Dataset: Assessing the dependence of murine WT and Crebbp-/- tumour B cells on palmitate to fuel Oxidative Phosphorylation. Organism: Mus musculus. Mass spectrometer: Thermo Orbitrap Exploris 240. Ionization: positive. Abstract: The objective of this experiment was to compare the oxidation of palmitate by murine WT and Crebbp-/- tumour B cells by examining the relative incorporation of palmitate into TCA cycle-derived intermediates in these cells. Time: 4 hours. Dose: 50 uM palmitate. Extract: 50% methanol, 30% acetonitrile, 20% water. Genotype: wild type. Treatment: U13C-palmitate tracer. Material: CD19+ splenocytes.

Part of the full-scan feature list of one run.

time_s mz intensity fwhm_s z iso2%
621 220.115 4.7e4 28 - -
622 142.939 1.2e5 11 - -
622 262.898 7.0e4 12 - -
622 318.893 4.4e4 16 - -
624 278.910 7.8e4 51 - -
625 452.003 5.4e4 9 - -
627 206.117 1.0e5 45 - -
629 559.158 5.0e4 57 - -
629 175.133 4.2e4 37 - -
630 194.085 7.7e5 14 - -
631 198.120 2.8e5 72 - -
631 621.319 5.6e4 5 - -
632 95.061 8.2e5 13 - -
632 203.150 2.4e5 11 1 -
632 247.094 9.1e4 80 - -
633 100.077 1.2e5 4 - -
636 256.890 4.9e4 118 - -
636 290.072 4.4e4 64 - -
637 300.892 1.1e5 104 - -
638 627.201 4.6e4 9 - -
639 444.032 1.3e5 16 - -
639 606.085 4.4e4 8 - -
640 709.791 7.0e4 8 - -
641 120.066 1.4e5 172 - -
643 502.003 7.6e4 33 - -
644 194.085 7.5e5 8 - -
645 828.090 5.1e4 27 2 -
645 621.194 4.9e4 10 - -
646 709.935 9.9e4 28 - -
646 621.444 6.2e4 7 - -
646 710.365 5.4e4 26 - -
647 259.957 4.2e4 104 - -
648 710.222 5.8e4 44 - -
648 709.648 4.2e4 11 - -
649 297.917 6.5e4 126 - -
649 110.060 4.1e4 360 - -
650 194.085 7.6e5 19 - -
651 827.923 4.7e4 22 - -
653 142.948 2.5e5 206 - -
655 709.792 6.7e4 15 - -
655 511.980 4.4e4 38 - -
656 714.643 5.0e4 20 - -
658 406.222 4.9e4 50 - -
659 189.160 5.8e5 10 1 -
659 828.257 6.0e4 31 - -
660 176.092 6.9e4 174 - -
660 215.094 1.3e5 24 - -
660 710.078 1.2e5 9 - -
660 410.031 1.2e5 113 - -
660 714.894 6.2e4 13 - -
662 369.250 6.1e4 12 - -
662 185.128 4.5e4 10 - -
663 486.281 7.9e4 133 - -
663 289.139 4.7e4 229 - -
664 828.424 4.2e4 35 - -
665 212.089 2.8e5 24 - -
665 218.984 2.1e5 233 - -
665 179.128 1.0e5 11 - -
665 195.968 4.1e4 178 - -
666 212.099 7.7e5 6 - -
666 262.907 1.9e5 134 - -
666 357.250 1.6e5 13 1 -
667 714.811 5.8e4 8 - -
668 473.995 5.2e4 96 - -
671 598.068 6.0e4 7 - -
671 281.939 4.6e4 144 - -
672 621.319 4.6e4 12 - -
673 467.978 4.4e4 86 - -
674 423.183 2.6e5 301 - -
676 118.086 9.6e5 171 - -
676 194.085 8.4e5 12 - -
676 92.071 1.0e5 249 - -
677 203.007 1.5e5 220 - -
677 243.158 4.5e4 11 - -
679 212.089 3.1e5 43 - -
679 227.103 4.1e4 88 - -
680 133.097 1.4e5 13 1 22
681 100.074 4.8e4 17 - -
682 194.085 7.8e5 6 - -
683 445.996 4.6e4 108 - -
686 621.444 4.3e4 10 - -
687 340.884 4.2e4 96 - -
688 194.085 8.8e5 12 - -
688 177.958 8.1e4 176 - -
688 212.107 6.6e4 46 - -
689 89.071 5.3e4 325 - -
693 212.099 5.4e5 10 - -
693 212.103 2.6e5 5 - -
693 709.935 8.6e4 25 - -
693 212.105 8.4e4 16 - -
693 710.078 6.4e4 14 - -
693 621.319 6.4e4 8 - -
695 95.061 8.3e5 15 - -
695 354.036 1.7e5 185 - -
700 118.086 6.4e5 8 - -
700 382.201 1.3e5 107 - -
702 201.973 7.8e4 171 - -
705 212.099 4.5e5 5 - -
705 104.073 6.4e4 17 - -
705 100.074 4.6e4 92 - -
705 239.932 4.6e4 125 - -
706 228.145 4.4e4 13 - -
707 255.098 1.3e5 15 - -
708 212.137 5.6e4 37 - -
709 220.925 1.1e5 187 - -
710 319.899 4.5e4 84 - -
712 118.086 6.3e5 8 - -
712 315.159 3.0e5 123 - -
713 316.285 5.1e4 41 - -
714 828.090 4.3e4 10 - -
715 246.181 8.5e5 11 1 -
715 194.085 7.9e5 24 - -
716 215.094 1.2e5 22 - -
717 95.061 8.5e5 9 - -
717 710.222 5.8e4 37 - -
721 261.121 1.2e5 92 - -
721 292.142 1.1e5 214 - -
722 212.089 2.8e5 59 - -
724 212.054 4.4e4 13 - -
725 212.105 9.3e4 28 - -
725 212.081 8.0e4 13 - -
726 176.924 5.9e4 143 - -
727 95.061 8.1e5 7 - -
727 118.086 6.5e5 8 - -
728 354.024 4.4e4 164 - -
729 315.301 5.7e4 166 - -
730 316.162 4.4e4 125 - -
731 358.201 1.4e5 11 - -
731 130.086 7.1e4 24 - -
732 95.061 7.9e5 5 - -
732 147.113 2.5e5 8 - -
732 710.078 6.2e4 5 - -
732 212.052 5.4e4 92 - -
732 100.074 4.2e4 10 - -
734 217.950 1.2e5 208 - -
734 343.165 5.0e4 54 - -
737 194.085 8.1e5 13 - -
738 95.061 8.2e5 13 - -
738 118.086 6.6e5 13 - -
739 212.099 6.1e5 6 - -
739 212.103 2.5e5 5 - -
740 238.643 8.9e4 38 - -
742 212.089 2.7e5 17 - -
742 251.054 4.6e4 50 - -
743 100.074 4.4e4 11 - -
744 194.085 7.7e5 10 - -
744 275.091 7.5e4 170 - -
745 710.079 7.0e4 7 - -
745 223.955 4.9e4 95 - -
747 128.082 1.2e5 272 - -
747 198.906 6.3e4 118 - -
747 710.222 4.1e4 25 - -
748 95.061 8.0e5 7 - -
748 175.112 7.2e4 13 - -
749 212.088 3.0e5 26 - -
749 424.187 5.4e4 103 - -
749 102.091 4.7e4 31 - -
750 194.085 8.1e5 4 - -
751 212.138 5.5e4 28 - -
752 295.078 4.5e4 14 - -
753 370.001 7.5e4 174 - -
753 597.295 7.1e4 15 - -
753 219.083 4.7e4 10 - -
754 176.116 3.3e5 14 - -
754 197.101 1.5e5 13 - -
754 158.092 9.6e4 15 - -
754 709.935 4.8e4 12 - -
755 212.090 2.6e5 16 - -
755 130.098 1.4e5 13 - -
757 116.071 1.2e5 23 - -
757 252.163 5.7e4 6 - -
758 194.085 8.6e5 8 - -
758 175.114 1.7e5 13 - -
758 127.098 7.7e4 10 - -
758 175.087 4.1e4 13 - -
762 710.079 5.5e4 7 - -
762 239.149 4.3e4 93 - -
763 276.196 4.0e5 469 - -
763 98.071 1.4e5 4 - -
763 85.076 4.4e4 18 - -
764 95.061 8.4e5 29 - -
766 277.199 8.5e4 343 - -
767 186.124 2.7e5 150 - -
767 206.117 4.1e4 32 - -
770 212.139 5.1e4 16 - -
772 198.124 8.2e4 271 - -
774 194.085 7.7e5 5 - -
777 252.049 4.2e4 26 - -
778 123.040 1.9e5 138 - -
781 194.085 8.5e5 12 - -
781 100.039 4.5e4 133 - -
788 432.888 4.7e4 89 - -
790 212.102 2.6e5 3 - -
791 118.086 6.8e5 30 - -
792 87.055 4.2e4 48 - -
794 194.085 8.2e5 16 - -
794 212.088 2.5e5 35 - -
794 313.934 5.5e4 116 - -
794 264.159 4.6e4 94 - -
796 95.061 8.3e5 40 - -
799 212.089 3.3e5 43 - -
799 212.090 2.6e5 11 - -
800 161.107 3.1e5 52 - -
801 375.938 5.1e4 77 - -
804 291.069 1.2e5 167 - -
808 213.101 8.4e4 8 - -
811 196.080 5.7e4 89 - -
813 118.086 6.4e5 11 - -
814 101.079 3.2e5 422 - -
815 212.098 7.0e5 4 - -
817 194.085 8.8e5 35 - -
817 311.945 4.6e4 61 - -
820 215.094 1.5e5 37 - -
820 122.006 6.8e4 126 - -
820 407.191 4.9e4 20 - -
821 212.089 2.6e5 21 - -
823 175.133 4.3e4 8 - -
825 137.984 5.7e4 178 - -
825 252.049 4.2e4 45 - -
827 197.017 9.2e4 97 - -
827 250.994 5.1e4 91 - -
828 346.982 5.7e4 95 - -
831 118.086 6.7e5 12 - -
831 212.089 3.0e5 33 - -
831 274.057 6.3e4 159 - -
832 343.165 7.1e4 36 - -
832 212.139 4.6e4 30 - -
832 125.038 4.4e4 81 - -
833 421.174 6.3e4 132 - -
835 256.984 5.6e4 103 - -
835 257.968 4.6e4 87 - -
836 212.052 5.7e4 22 - -
836 201.112 4.3e4 19 - -
837 139.018 2.0e5 271 - -
838 198.001 8.8e4 111 - -
838 209.069 4.5e4 129 - -
838 378.901 4.3e4 83 - -
839 123.040 2.1e5 80 - -
839 97.991 2.9e5 268 - -
839 545.999 5.1e4 88 - -
840 511.733 1.5e5 62 - -
840 407.192 6.9e4 36 - -
841 95.061 7.9e5 15 - -
841 405.200 4.1e5 157 - -
841 454.870 5.7e4 111 - -
841 179.990 4.3e4 68 - -
842 331.945 5.0e4 120 - -
844 194.085 9.1e5 20 - -
844 406.202 8.9e4 145 - -
844 280.984 4.8e4 98 - -
845 274.994 7.0e4 97 - -
845 503.230 5.5e4 29 - -
847 161.107 3.0e5 16 - -
849 450.011 5.1e4 26 - -
850 212.137 5.8e4 18 - -
851 252.049 4.3e4 22 - -
852 397.686 8.4e4 50 - -
852 214.102 7.8e4 82 - -
852 335.158 5.8e4 138 - -
853 290.035 1.1e5 132 - -
853 242.158 4.7e4 88 - -
853 709.935 4.3e4 11 - -
855 447.161 5.9e4 61 - -
856 212.110 4.4e4 32 - -
858 100.078 1.1e5 5 - -
858 297.960 7.0e4 83 - -
859 461.139 6.6e4 113 - -
860 397.184 2.4e5 96 - -
860 502.728 1.0e5 72 - -
860 446.169 9.4e4 126 - -
860 351.938 9.3e4 95 - -
860 212.138 6.4e4 20 - -
860 251.054 5.6e4 122 - -
860 252.049 4.2e4 30 - -
863 194.085 9.0e5 13 - -
863 250.051 6.7e5 133 - -
863 274.944 5.2e4 78 - -
864 193.095 1.5e5 128 - -
864 512.235 7.2e4 55 - -
864 212.079 4.4e4 38 - -
866 212.053 5.5e4 20 - -
866 174.001 4.6e4 80 - -
867 90.091 3.5e5 31 - -
867 212.089 3.1e5 42 - -
868 194.085 9.9e5 8 - -
868 212.081 5.0e4 13 - -
869 119.040 6.7e4 74 - -
870 212.089 3.3e5 51 - -
871 212.099 7.1e5 5 - -
871 161.107 2.7e5 165 - -
871 143.040 4.8e4 50 - -
873 406.189 7.2e5 115 2 -
873 212.102 3.0e5 40 - -
873 290.123 1.4e5 276 - -
873 374.903 9.1e4 20 - -
874 445.165 6.1e5 127 - -
874 212.090 3.0e5 23 - -
874 656.253 8.8e4 59 - -
874 376.893 4.8e4 18 - -
875 236.073 1.9e5 208 - -
875 301.147 8.9e4 148 - -
876 194.085 8.6e5 8 - -
876 118.086 6.8e5 21 - -
877 273.960 1.0e5 98 - -
879 96.957 1.1e5 175 - -
879 216.066 7.5e4 113 - -
879 356.006 6.7e4 31 - -
880 339.621 9.5e4 35 - -
882 164.930 2.1e5 15 - -
882 215.094 1.4e5 54 - -
883 120.972 6.1e4 30 - -
883 136.950 5.0e4 22 - -
884 128.954 6.2e5 10 - -
884 296.926 1.2e5 25 - -
884 395.999 4.4e4 24 - -
885 600.284 1.7e5 72 - -
885 219.983 4.2e4 50 - -
886 194.085 7.4e5 5 - -
886 376.018 5.6e4 25 - -
887 212.099 5.1e5 11 - -
887 235.080 3.0e5 258 - -
887 222.920 4.2e4 26 - -
888 175.133 4.8e4 64 - -
888 238.898 5.0e4 25 - -
888 340.041 4.5e4 18 - -
889 362.898 8.8e4 15 - -
889 144.927 6.5e4 22 - -
889 260.880 6.4e4 17 - -
889 244.903 4.5e4 14 - -
890 296.052 1.8e5 22 - -
890 162.929 1.6e5 37 - -
890 242.907 5.3e4 24 - -
890 601.287 4.2e4 74 - -
891 202.922 3.1e5 19 - -
891 164.930 2.9e5 12 - -
891 218.949 1.1e5 19 - -
891 306.903 4.6e4 10 - -
892 186.944 1.5e5 20 - -
892 362.023 1.4e5 15 - -
892 226.937 1.3e5 15 - -
892 180.964 1.2e5 11 - -
892 263.146 1.1e5 46 - -
892 140.972 7.9e4 15 - -
892 100.078 7.6e4 27 - -
892 206.943 7.2e4 14 - -
892 114.055 5.0e4 145 - -
892 184.920 4.2e4 16 - -
893 226.904 2.6e5 11 - -
893 186.912 2.5e5 15 - -
893 268.893 2.3e5 14 - -
893 308.886 1.7e5 10 - -
893 292.908 1.5e5 8 - -
893 358.880 9.8e4 10 - -
893 284.921 5.6e4 13 - -
893 204.923 4.4e4 11 - -
893 242.914 4.1e4 13 - -
894 484.896 1.8e5 9 - -
894 266.897 1.7e5 9 - -
894 402.016 9.8e4 11 - -
894 332.869 7.1e4 8 - -
894 290.884 5.7e4 11 - -
894 438.859 4.9e4 7 - -
894 376.859 4.7e4 6 - -
894 334.865 4.6e4 9 - -
894 467.988 4.3e4 8 - -
894 424.024 4.2e4 13 - -
894 356.856 4.2e4 7 - -
894 522.841 4.2e4 6 - -
895 374.858 1.5e5 9 - -
895 398.873 9.0e4 8 - -
895 464.845 8.8e4 8 - -
895 546.794 7.8e4 7 - -
895 414.850 7.6e4 8 - -
895 286.928 6.8e4 8 - -
895 570.809 5.8e4 7 - -
895 480.822 5.6e4 9 - -
895 551.970 4.2e4 8 - -
896 95.061 8.5e5 46 - -
896 212.102 1.8e5 9 - -
896 378.880 8.5e4 7 - -
896 312.908 8.3e4 9 - -
896 460.841 7.0e4 8 - -
896 440.829 7.0e4 7 - -
896 530.816 6.0e4 8 - -
897 484.844 4.8e4 7 - -
898 118.086 6.5e5 12 - -
898 582.273 1.7e5 41 1 -
898 175.133 5.3e4 13 - -
900 212.103 1.3e5 7 - -
904 194.118 9.9e5 5 - -
904 462.147 6.6e4 31 - -
904 316.188 5.0e4 11 - -
905 234.908 2.9e5 11 - -
905 286.928 6.7e4 17 - -
905 114.066 5.1e4 5 - -
906 72.759 1.1e5 4 - -
906 173.078 6.3e4 9 - -
907 274.900 3.4e5 12 - -
907 168.941 3.3e5 7 - -
907 171.149 2.9e5 204 - -
